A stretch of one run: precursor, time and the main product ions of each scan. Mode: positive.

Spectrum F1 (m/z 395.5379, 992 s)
Less abundant: 279.189,225.194,201.176,181.158,173.146
Abundant: 275.166,261.156,243.169,215.196,197.163

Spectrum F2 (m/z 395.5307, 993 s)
Less abundant: 293.204,187.205,181.188,169.215
Abundant: 275.170,261.207,243.154,225.151,215.177,197.188

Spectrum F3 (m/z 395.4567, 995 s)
Less abundant: 279.205,275.198,201.231,199.226,197.165,181.165
Abundant: 261.189,243.161,225.172,215.204

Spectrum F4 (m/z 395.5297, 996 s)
Less abundant: 275.221,233.196,199.150,197.206,181.215,169.197
Abundant: 261.176,243.170,225.191,215.212

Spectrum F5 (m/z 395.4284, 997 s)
Less abundant: 293.172,201.136,181.146,179.152
Abundant: 275.199,261.208,243.179,225.172,215.175,197.210

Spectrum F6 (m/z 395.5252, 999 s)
Less abundant: 233.242,225.154,193.148,181.177,169.214
Abundant: 275.150,261.217,243.160,215.189,197.153

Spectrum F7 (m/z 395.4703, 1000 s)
Less abundant: 217.172,181.176,175.162,169.154
Abundant: 275.129,261.187,243.178,225.183,215.194,197.165

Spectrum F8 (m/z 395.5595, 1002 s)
Less abundant: 293.199,225.118,201.162,181.128,169.156,163.177
Abundant: 261.196,243.186,215.176,197.114

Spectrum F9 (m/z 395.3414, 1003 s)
Less abundant: 293.205,199.221,181.186,173.137
Abundant: 275.229,261.181,243.169,225.207,215.191,197.159

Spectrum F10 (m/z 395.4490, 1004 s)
Less abundant: 275.145,201.177,199.220,187.184
Abundant: 261.199,243.167,225.214,215.194,197.188,181.169

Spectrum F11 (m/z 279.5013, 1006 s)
Low abundance: 225.117,220.023,205.208,201.134,173.148
Less abundant: 204.977,149.088
Abundant: 219.110

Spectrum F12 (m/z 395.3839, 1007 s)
Less abundant: 293.161,275.238,225.097,199.204,187.237
Abundant: 261.210,243.150,215.182,197.174,181.153

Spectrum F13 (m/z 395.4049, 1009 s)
Less abundant: 293.206,199.181,169.139
Abundant: 275.195,261.183,243.187,225.172,215.219,197.186,181.165

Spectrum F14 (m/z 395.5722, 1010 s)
Less abundant: 293.181,179.125
Abundant: 275.166,261.182,243.160,225.181,215.186,201.172,197.207,181.162

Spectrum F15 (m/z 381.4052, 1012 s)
Less abundant: 279.165,225.105,199.215,197.157,181.216,173.155,171.170
Abundant: 261.200,243.145,215.165

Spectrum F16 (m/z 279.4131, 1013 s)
Low abundance: 261.179,221.118,217.211,205.246,202.148
Less abundant: 205.066,201.131,185.180
Abundant: 219.125,149.158

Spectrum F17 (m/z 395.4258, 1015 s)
Less abundant: 247.258,225.193,187.194,181.217
Abundant: 275.209,261.198,243.179,215.199,199.224,197.166

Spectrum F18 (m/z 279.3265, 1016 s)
Low abundance: 261.262,201.183,197.055,191.148,177.086
Less abundant: 249.806,205.122
Abundant: 219.132,149.156

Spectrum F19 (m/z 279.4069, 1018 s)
Low abundance: 215.242,202.183,167.086
Less abundant: 205.103,201.100,149.128
Abundant: 219.150

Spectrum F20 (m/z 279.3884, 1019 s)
Low abundance: 223.086,220.180,217.148,191.179,136.148
Less abundant: 205.106,201.171
Abundant: 219.167,149.137

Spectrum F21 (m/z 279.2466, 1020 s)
Low abundance: 217.211,215.211,197.179,173.157
Less abundant: 201.107
Abundant: 219.146,205.149,149.114

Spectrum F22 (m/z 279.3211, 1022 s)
Low abundance: 261.273,223.140,215.151,196.117,191.148,171.179
Less abundant: 201.166
Abundant: 219.133,205.115,149.092

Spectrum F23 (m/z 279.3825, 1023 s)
Low abundance: 260.206,236.211,223.193,215.164,177.179
Less abundant: 261.150,205.082,201.091
Abundant: 219.127,149.122

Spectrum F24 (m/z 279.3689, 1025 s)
Low abundance: 261.261,233.242,209.117,145.148
Less abundant: 201.086
Abundant: 219.138,205.088,149.155

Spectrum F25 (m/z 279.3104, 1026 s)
Low abundance: 261.305,243.090,172.992
Less abundant: 205.151,201.081
Abundant: 219.153,149.138

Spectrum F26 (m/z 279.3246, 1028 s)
Low abundance: 204.133,201.107,167.117
Less abundant: 205.119
Abundant: 219.111,149.111

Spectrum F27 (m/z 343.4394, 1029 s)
Low abundance: 313.333,267.113
Less abundant: 325.336,319.117,259.116,209.085,207.148,163.178,98.930
Abundant: 307.236

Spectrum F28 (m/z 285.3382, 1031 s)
Low abundance: 157.183
Less abundant: 225.265,205.175,201.224,183.171,169.202,161.180
Abundant: 267.248,229.211,185.193

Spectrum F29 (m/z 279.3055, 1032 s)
Low abundance: 233.117,201.252
Less abundant: 205.128,201.076
Abundant: 219.077,149.155

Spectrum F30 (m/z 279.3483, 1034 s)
Low abundance: 204.937
Less abundant: 205.177,201.193,149.149
Abundant: 219.142

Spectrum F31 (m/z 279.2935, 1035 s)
Low abundance: 251.211,243.273,191.168,171.117
Less abundant: 205.173,201.135
Abundant: 219.101,149.115

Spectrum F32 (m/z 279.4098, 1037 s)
Low abundance: 261.174,201.148,173.179,145.179
Less abundant: 243.212,149.093
Abundant: 219.139,205.164

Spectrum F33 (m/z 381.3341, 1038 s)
Less abundant: 293.210,275.184,225.178,201.157,199.222
Abundant: 261.208,243.179,215.198,197.157,181.132

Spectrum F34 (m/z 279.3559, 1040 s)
Low abundance: 243.242,223.171,215.229,192.148,167.117
Less abundant: 205.128,201.132
Abundant: 219.152,149.087

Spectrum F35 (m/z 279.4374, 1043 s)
Low abundance: 261.282,205.107,147.117
Less abundant: 201.100
Abundant: 219.141,149.108

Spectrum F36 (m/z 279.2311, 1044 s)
Low abundance: 205.148
Less abundant: 201.135
Abundant: 219.128,149.129

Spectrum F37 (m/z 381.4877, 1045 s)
Less abundant: 247.296,201.157,187.140,181.139
Abundant: 275.180,261.180,243.152,225.148,215.239,197.170

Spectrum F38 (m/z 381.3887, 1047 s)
Less abundant: 225.155,201.143,197.159,187.187,181.168,169.220
Abundant: 275.222,261.181,243.170,215.176

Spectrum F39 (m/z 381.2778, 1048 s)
Less abundant: 293.265,229.178,225.168,197.177,173.184,159.180
Abundant: 275.206,261.164,243.174,215.229

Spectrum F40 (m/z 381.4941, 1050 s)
Less abundant: 247.119,225.134,201.163,199.204,169.166
Abundant: 261.218,243.147,215.142,197.182,181.186

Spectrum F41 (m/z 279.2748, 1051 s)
Low abundance: 261.241,243.241,237.055
Less abundant: 205.055,201.156,191.148
Abundant: 219.089,149.129

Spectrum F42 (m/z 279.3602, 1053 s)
Low abundance: 242.117,228.023,220.023,165.180
Less abundant: 243.086,205.107,201.115
Abundant: 219.130,149.144

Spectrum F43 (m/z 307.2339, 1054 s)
Low abundance: 219.010,197.201,165.213,159.167,149.081,145.170
Abundant: 247.256,215.251

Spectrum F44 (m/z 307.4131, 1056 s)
Low abundance: 165.216,159.206
Less abundant: 215.238
Abundant: 247.237

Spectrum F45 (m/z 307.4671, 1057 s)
Low abundance: 219.097,197.090,191.217,165.176,159.166,149.117
Abundant: 247.250,215.200,187.230

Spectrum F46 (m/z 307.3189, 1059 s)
Low abundance: 289.148,275.336,265.211,219.215,191.237,149.100,109.055
Abundant: 247.237,215.206,187.214

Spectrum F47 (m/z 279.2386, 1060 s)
Low abundance: 260.304,243.207,215.242,204.117
Less abundant: 201.149
Abundant: 219.119,205.082,149.132

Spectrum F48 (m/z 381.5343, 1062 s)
Less abundant: 275.228,205.173,201.162,199.167,181.154
Abundant: 261.175,243.139,225.122,215.176,197.167

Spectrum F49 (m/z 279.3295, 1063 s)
Low abundance: 163.117
Less abundant: 205.117,201.146
Abundant: 219.108,149.142

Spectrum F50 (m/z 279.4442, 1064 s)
Low abundance: 191.072,119.054
Less abundant: 205.186,201.136,149.082
Abundant: 219.131

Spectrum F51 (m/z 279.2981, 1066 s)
Low abundance: 247.054,223.129,204.775
Less abundant: 243.241,205.160,201.141
Abundant: 219.125,149.120

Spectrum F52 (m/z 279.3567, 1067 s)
Low abundance: 233.148,223.249,215.148,191.136,175.211,119.148
Less abundant: 205.082,201.058
Abundant: 219.110,149.085

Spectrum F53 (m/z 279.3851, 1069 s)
Low abundance: 243.145,217.144,159.148
Less abundant: 205.129,201.106
Abundant: 219.144,149.143

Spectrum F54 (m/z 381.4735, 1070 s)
Less abundant: 275.182,225.168,201.202,187.202,181.150,169.177
Abundant: 261.176,243.176,215.207,197.193

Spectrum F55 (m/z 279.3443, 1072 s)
Low abundance: 215.179,204.780,204.181,203.148
Less abundant: 205.185,201.168,149.129
Abundant: 219.147

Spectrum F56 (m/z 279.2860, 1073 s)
Low abundance: 205.178,189.148,173.171
Less abundant: 261.115,205.014,201.120,149.105
Abundant: 219.145

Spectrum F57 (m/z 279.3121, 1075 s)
Low abundance: 233.086,218.273,207.180,205.223,188.148
Less abundant: 215.184,205.059,201.138
Abundant: 219.141,149.137

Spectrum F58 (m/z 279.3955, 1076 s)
Low abundance: 261.329,243.199,223.046
Less abundant: 205.135,201.139,149.142
Abundant: 219.171

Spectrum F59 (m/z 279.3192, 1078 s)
Low abundance: 260.242,243.239,173.148,167.148,154.148
Less abundant: 205.122,201.161,149.099
Abundant: 219.118

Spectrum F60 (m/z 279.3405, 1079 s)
Low abundance: 223.273,201.234,179.055,173.157,167.148
Less abundant: 243.246,201.039
Abundant: 219.101,205.178,149.145

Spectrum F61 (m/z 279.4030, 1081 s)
Low abundance: 261.244,256.023,237.867,221.086,204.956
Less abundant: 201.171,149.130
Abundant: 219.137

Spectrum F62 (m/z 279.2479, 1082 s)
Low abundance: 263.179,261.179,260.280,251.273,223.124,222.273
Less abundant: 201.140
Abundant: 219.147,205.167,149.140

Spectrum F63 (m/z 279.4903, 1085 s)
Low abundance: 261.211,223.144,215.055
Less abundant: 205.055,201.203,149.120
Abundant: 219.124

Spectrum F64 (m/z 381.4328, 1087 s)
Less abundant: 247.213,225.181,201.168,199.131,181.136
Abundant: 275.158,261.200,243.187,215.169,197.165

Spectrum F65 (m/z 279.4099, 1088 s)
Low abundance: 243.233,233.242,217.211
Less abundant: 205.138,201.046
Abundant: 219.127,149.144

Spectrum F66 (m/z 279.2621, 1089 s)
Low abundance: 261.189,247.148,243.148,220.085,215.223,159.110
Less abundant: 205.122,201.070
Abundant: 219.125,149.104

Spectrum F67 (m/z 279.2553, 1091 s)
Low abundance: 261.151,243.239,236.242,167.117
Less abundant: 201.183
Abundant: 219.133,205.154,149.134

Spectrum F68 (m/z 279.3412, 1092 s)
Low abundance: 261.273,235.242,223.117,217.159,191.150,173.145
Less abundant: 205.122,201.125
Abundant: 219.117,149.123

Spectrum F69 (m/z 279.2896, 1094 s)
Low abundance: 215.023,179.211
Less abundant: 205.208,201.110,149.142
Abundant: 219.118

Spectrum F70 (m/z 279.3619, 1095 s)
Low abundance: 261.288,223.242,181.148,167.082
Less abundant: 201.217
Abundant: 219.100,205.124,149.116

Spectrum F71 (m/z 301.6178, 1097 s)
Low abundance: 217.259,215.201,187.209
Less abundant: 241.245,231.278,227.259,213.229,199.209,159.201
Abundant: 283.327

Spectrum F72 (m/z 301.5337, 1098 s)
Low abundance: 241.231,159.024
Less abundant: 231.252,227.243,217.227,215.205,213.249,203.235,189.227
Abundant: 283.325

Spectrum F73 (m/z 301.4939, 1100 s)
Less abundant: 231.244,227.279,217.178,213.241,201.220,199.198,187.186,133.177,105.140
Abundant: 283.313

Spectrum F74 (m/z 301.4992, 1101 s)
Low abundance: 199.245
Less abundant: 245.264,241.274,227.229,213.262,203.223,191.240,175.208,145.180
Abundant: 283.274

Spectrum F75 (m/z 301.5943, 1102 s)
Less abundant: 245.282,241.200,199.251,185.233,177.205,145.167,133.172
Abundant: 283.285,227.289,213.251

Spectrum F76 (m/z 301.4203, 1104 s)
Low abundance: 189.193,137.178
Less abundant: 241.249,227.213,191.242,187.205,173.224,171.191,135.175
Abundant: 283.315

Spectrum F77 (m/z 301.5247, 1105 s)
Less abundant: 273.263,241.296,231.236,227.289,217.261,213.225,199.124,189.245,187.211
Abundant: 283.317

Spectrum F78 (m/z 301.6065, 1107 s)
Less abundant: 245.282,241.225,227.227,199.221,177.208,175.185,163.150,157.174,145.191
Abundant: 283.333

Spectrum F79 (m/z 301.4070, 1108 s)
Less abundant: 273.332,241.284,231.220,227.232,215.265,213.266,199.184,191.162,159.208
Abundant: 283.312

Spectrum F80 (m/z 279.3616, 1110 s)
Low abundance: 268.980,255.836,220.148,191.151,147.116
Less abundant: 261.109,205.122,201.175
Abundant: 219.139,149.135

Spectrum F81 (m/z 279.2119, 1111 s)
Low abundance: 263.211,247.304,215.214,191.117,145.180
Less abundant: 205.097,201.115
Abundant: 219.120,149.130

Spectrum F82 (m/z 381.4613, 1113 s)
Less abundant: 275.263,247.222,225.211,199.227,197.198,173.182
Abundant: 261.207,243.164,215.140,181.153

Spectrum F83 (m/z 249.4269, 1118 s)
Low abundance: 218.023
Less abundant: 199.213
Abundant: 217.264,189.232

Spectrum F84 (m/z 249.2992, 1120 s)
Low abundance: 235.266,139.182,96.117
Less abundant: 193.216
Abundant: 217.243,199.228

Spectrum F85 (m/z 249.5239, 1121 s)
Low abundance: 143.096
Less abundant: 199.234
Abundant: 217.220,189.235

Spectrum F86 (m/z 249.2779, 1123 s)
Low abundance: 133.154
Less abundant: 199.208
Abundant: 217.225,189.213

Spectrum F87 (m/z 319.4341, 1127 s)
Less abundant: 231.282,217.240,213.252,201.195,199.235,159.120,149.197,133.148
Abundant: 301.350,283.308

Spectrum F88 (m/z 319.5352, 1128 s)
Less abundant: 273.290,245.258,213.250,189.230,161.197,159.165
Abundant: 301.311,283.316,227.236,217.275

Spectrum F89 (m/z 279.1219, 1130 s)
Low abundance: 246.773,222.117,204.862,163.210
Less abundant: 223.210,201.100,187.211
Abundant: 219.190,205.164,149.124

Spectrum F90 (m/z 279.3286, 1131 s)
Low abundance: 243.175,215.179,191.233
Less abundant: 261.203,205.142,201.200,149.116
Abundant: 219.132

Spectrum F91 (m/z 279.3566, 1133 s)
Low abundance: 237.243,209.211
Less abundant: 205.172,201.087
Abundant: 219.123,149.104

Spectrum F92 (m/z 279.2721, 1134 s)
Low abundance: 261.232,233.117,205.238,191.148,173.117
Less abundant: 204.995,201.144
Abundant: 219.130,149.160

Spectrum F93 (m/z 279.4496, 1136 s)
Low abundance: 243.211,215.148,191.242,190.210,167.117,121.055
Less abundant: 205.173,201.111
Abundant: 219.112,149.136

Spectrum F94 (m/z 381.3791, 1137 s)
Less abundant: 293.159,275.168,225.169,201.142
Abundant: 261.198,243.195,215.187,199.238,197.204,181.213

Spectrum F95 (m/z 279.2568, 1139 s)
Low abundance: 232.211,196.179
Less abundant: 205.121,201.169
Abundant: 219.148,149.103

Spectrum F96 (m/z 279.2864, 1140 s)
Low abundance: 261.176,233.055,196.086,167.148,125.117
Less abundant: 205.224,201.126
Abundant: 219.140,149.137

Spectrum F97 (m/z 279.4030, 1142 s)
Low abundance: 261.242,243.189,223.255,206.211,201.132,135.023
Less abundant: 205.126
Abundant: 219.130,149.146

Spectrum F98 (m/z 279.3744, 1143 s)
Low abundance: 261.155,201.177,173.179,164.973
Less abundant: 205.073
Abundant: 219.105,149.072

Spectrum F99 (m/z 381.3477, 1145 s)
Less abundant: 275.207,225.158,205.144,197.202,181.208,173.164,169.211
Abundant: 261.185,243.183,215.180

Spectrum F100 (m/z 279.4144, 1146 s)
Low abundance: 261.263,260.211,243.211,220.117,173.148
Less abundant: 205.107,201.186
Abundant: 219.114,149.121

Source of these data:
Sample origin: Tithonia diversifolia
This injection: material: leaves; method: positive mode, ion trap; extract: methanol:water 7:3
Study: C.lacinia e T. diversifolia
Accession: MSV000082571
